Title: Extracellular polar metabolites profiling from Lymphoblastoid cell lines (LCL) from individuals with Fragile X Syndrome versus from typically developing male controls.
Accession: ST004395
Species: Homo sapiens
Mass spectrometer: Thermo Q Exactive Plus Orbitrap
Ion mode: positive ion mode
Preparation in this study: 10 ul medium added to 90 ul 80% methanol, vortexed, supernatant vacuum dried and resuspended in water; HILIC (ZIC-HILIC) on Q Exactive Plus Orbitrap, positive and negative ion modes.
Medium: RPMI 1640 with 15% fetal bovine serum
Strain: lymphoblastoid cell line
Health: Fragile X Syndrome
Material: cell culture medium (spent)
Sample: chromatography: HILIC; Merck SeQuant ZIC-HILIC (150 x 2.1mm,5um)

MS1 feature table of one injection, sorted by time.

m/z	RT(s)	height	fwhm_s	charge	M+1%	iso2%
155.047	633	3.0e4	12	-	-	-
324.216	633	3.0e4	18	-	-	-
304.161	634	1.9e5	13	-	-	-
220.925	634	6.8e4	33	-	-	-
147.113	634	6.2e4	17	-	-	-
901.864	634	6.0e4	17	-	-	-
172.108	634	5.6e4	20	-	-	-
203.158	634	5.0e4	13	-	-	-
148.087	634	2.9e4	22	-	-	-
187.108	634	2.8e4	19	-	-	-
222.920	636	5.0e4	26	-	-	-
137.082	636	4.5e4	7	-	-	-
134.071	636	2.9e4	10	-	-	-
149.071	636	2.8e4	13	-	-	-
97.992	636	2.5e4	12	-	-	-
128.953	637	1.8e5	25	-	-	-
234.077	637	9.9e4	59	-	-	-
223.954	637	9.0e4	32	-	-	-
403.425	637	8.7e4	9	-	-	-
247.140	637	6.7e4	17	-	-	-
88.073	637	4.8e4	70	-	-	-
152.082	637	4.6e4	134	-	-	-
104.037	637	4.3e4	70	-	-	-
163.123	637	3.3e4	54	-	-	-
144.927	637	3.2e4	16	-	-	-
212.212	637	3.0e4	54	-	-	-
133.133	637	2.9e4	23	-	-	-
120.972	637	2.9e4	12	-	-	-
126.103	637	2.5e4	20	-	-	-
242.642	637	2.4e4	12	-	-	-
158.129	639	1.6e5	17	-	-	-
137.071	639	4.5e4	70	-	-	-
167.118	639	3.5e4	26	-	-	-
188.107	639	3.1e4	64	-	-	-
204.147	640	1.3e5	17	-	-	-
181.031	640	3.5e4	25	-	-	-
178.086	640	3.4e4	73	-	-	-
197.128	640	2.7e4	29	-	-	-
89.073	640	2.7e4	15	-	-	-
150.103	640	2.4e4	13	-	-	-
76.076	642	1.1e5	47	-	-	-
710.076	642	8.4e4	7	-	-	-
150.091	642	4.0e4	69	-	-	-
112.040	642	3.0e4	10	-	-	-
74.102	642	2.7e4	39	-	-	-
84.056	642	2.5e4	13	-	-	-
109.064	643	4.0e4	12	-	-	-
108.081	643	3.4e4	47	-	-	-
184.169	643	2.9e4	19	-	-	-
111.020	643	2.8e4	15	-	-	-
142.938	645	2.0e5	29	-	-	-
300.973	645	6.5e4	15	-	-	-
388.180	645	4.5e4	22	-	-	-
186.008	645	4.2e4	41	-	-	-
382.835	645	4.0e4	20	-	-	-
281.929	645	3.8e4	7	-	-	-
195.113	645	3.3e4	12	-	-	-
140.037	645	3.2e4	26	-	-	-
285.963	646	1.4e5	23	-	-	-
212.104	646	7.0e4	20	-	-	-
405.912	646	5.9e4	22	-	-	-
213.094	646	5.6e4	20	-	-	-
481.894	646	5.3e4	17	-	-	-
183.965	646	4.2e4	25	-	-	-
164.107	646	4.1e4	47	-	-	-
379.896	646	4.1e4	22	-	-	-
200.201	646	3.9e4	57	-	-	-
121.076	646	3.2e4	15	-	-	-
259.947	646	3.2e4	6	-	-	-
234.185	646	2.6e4	10	-	-	-
428.988	647	1.1e5	20	-	-	-
196.064	647	5.8e4	28	-	-	-
179.126	647	3.2e4	57	-	-	-
686.199	647	3.0e4	28	-	-	-
402.972	647	2.6e4	15	-	-	-
178.107	647	2.4e4	9	-	-	-
140.118	649	2.6e5	28	-	-	-
267.173	649	2.5e5	25	1	11	-
452.064	649	1.1e5	20	-	-	-
214.098	649	7.7e4	26	-	-	-
212.084	649	6.2e4	26	-	-	-
572.014	649	5.6e4	19	-	-	-
257.153	649	5.2e4	22	-	-	-
309.111	649	4.3e4	16	-	-	-
130.154	649	4.2e4	74	-	-	-
237.945	649	3.9e4	20	-	-	-
113.060	649	3.5e4	53	-	-	-
121.040	649	2.4e4	7	-	-	-
244.023	650	1.1e5	25	-	-	-
526.943	650	7.5e4	17	-	-	-
503.866	650	5.6e4	16	-	-	-
258.110	650	5.1e4	20	-	-	-
406.993	650	4.8e4	15	-	-	-
215.094	650	4.2e4	17	-	-	-
595.089	650	4.2e4	15	-	-	-
206.152	650	3.7e4	9	-	-	-
424.944	650	3.7e4	15	-	-	-
174.112	650	3.4e4	26	-	-	-
165.102	650	3.1e4	41	-	-	-
221.007	650	3.0e4	17	-	-	-
528.940	650	2.9e4	13	-	-	-
158.081	650	2.9e4	34	-	-	-
215.157	650	2.6e4	10	-	-	-
181.988	650	2.5e4	20	-	-	-
152.107	650	2.4e4	10	-	-	-
309.039	652	2.3e5	20	-	-	-
142.123	652	1.2e5	77	-	-	-
212.105	652	6.6e4	15	-	-	-
210.079	652	5.4e4	13	-	-	-
475.140	652	5.2e4	15	-	-	-
96.056	652	2.4e4	13	-	-	-
75.103	652	2.4e4	34	-	-	-
236.947	653	6.8e4	20	-	-	-
212.086	653	5.3e4	7	-	-	-
548.938	653	4.7e4	16	-	-	-
163.111	653	4.4e4	51	-	-	-
249.071	653	3.9e4	12	-	-	-
140.070	653	3.5e4	23	-	-	-
174.131	653	2.9e4	16	-	-	-
133.061	653	2.9e4	31	-	-	-
91.123	655	8.8e4	15	-	-	-
154.086	655	5.1e4	76	-	-	-
276.964	655	4.4e4	13	-	-	-
202.107	655	3.3e4	32	-	-	-
119.090	655	3.3e4	41	-	-	-
108.056	655	3.1e4	58	-	-	-
324.216	655	2.9e4	39	-	-	-
311.035	655	2.9e4	12	-	-	-
195.138	655	2.2e4	31	-	-	-
205.154	656	2.9e5	20	-	-	-
202.997	656	1.9e5	23	-	-	-
332.115	656	1.8e5	17	-	-	-
184.064	656	5.8e4	16	-	-	-
162.112	656	4.2e4	64	-	-	-
286.237	656	2.8e4	48	-	-	-
211.107	656	2.3e4	15	-	-	-
166.014	658	2.8e5	23	-	-	-
182.084	658	5.8e4	31	-	-	-
277.973	658	5.6e4	23	-	-	-
137.983	658	4.1e4	10	-	-	-
401.868	658	3.6e4	16	-	-	-
238.942	658	3.1e4	20	-	-	-
137.082	658	2.9e4	34	-	-	-
279.969	658	2.8e4	16	-	-	-
206.190	658	2.7e4	28	-	-	-
215.175	658	2.4e4	23	-	-	-
153.091	658	2.2e4	13	-	-	-
170.081	659	3.6e4	34	-	-	-
186.185	659	2.5e4	15	-	-	-
306.081	661	9.6e4	10	-	-	-
198.112	661	2.7e4	13	-	-	-
262.887	662	1.2e5	26	-	-	-
485.289	662	4.3e4	110	-	-	-
164.920	663	1.8e5	9	-	-	-
224.979	663	1.0e5	9	-	-	-
186.112	663	3.6e4	36	-	-	-
146.092	663	2.4e4	12	-	-	-
147.113	665	6.8e4	20	-	-	-
297.056	665	6.2e4	16	-	-	-
223.945	665	4.2e4	7	-	-	-
154.097	665	3.6e4	28	-	-	-
180.067	665	2.8e4	13	-	-	-
331.006	666	1.1e5	15	-	-	-
164.128	666	5.8e4	73	-	-	-
333.002	666	3.6e4	10	-	-	-
232.169	666	2.8e4	13	-	-	-
196.126	666	2.6e4	13	-	-	-
99.100	666	2.2e4	9	-	-	-
289.980	668	1.5e5	16	-	-	-
236.998	668	8.5e4	12	-	-	-
256.030	668	6.6e4	16	-	-	-
291.975	668	6.6e4	18	-	-	-
237.954	668	4.9e4	20	-	-	-
278.012	668	3.2e4	13	-	-	-
238.952	668	3.0e4	13	-	-	-
142.142	668	2.8e4	36	-	-	-
168.138	668	2.2e4	12	-	-	-
251.185	668	2.2e4	20	-	-	-
290.978	669	4.4e4	13	-	-	-
87.100	669	4.0e4	44	-	-	-
311.962	669	3.1e4	10	-	-	-
142.948	671	3.3e5	89	-	-	-
201.972	671	1.5e5	18	1	18	-
303.920	671	5.9e4	15	-	-	-
281.938	671	4.5e4	13	-	-	-
258.938	671	3.7e4	12	-	-	-
259.956	671	2.9e4	13	-	-	-
111.020	671	2.8e4	12	-	-	-
141.113	671	2.4e4	12	-	-	-
138.102	671	2.4e4	18	-	-	-
148.087	671	2.2e4	23	-	-	-
128.953	672	2.9e5	19	-	-	-
236.957	672	8.0e4	19	-	-	-
181.031	672	6.0e4	19	-	-	-
379.915	672	3.8e4	12	-	-	-
242.999	672	3.0e4	16	-	-	-
146.117	672	2.7e4	10	-	-	-
209.153	672	2.5e4	19	-	-	-
132.981	672	2.4e4	12	-	-	-
83.015	672	2.3e4	23	-	-	-
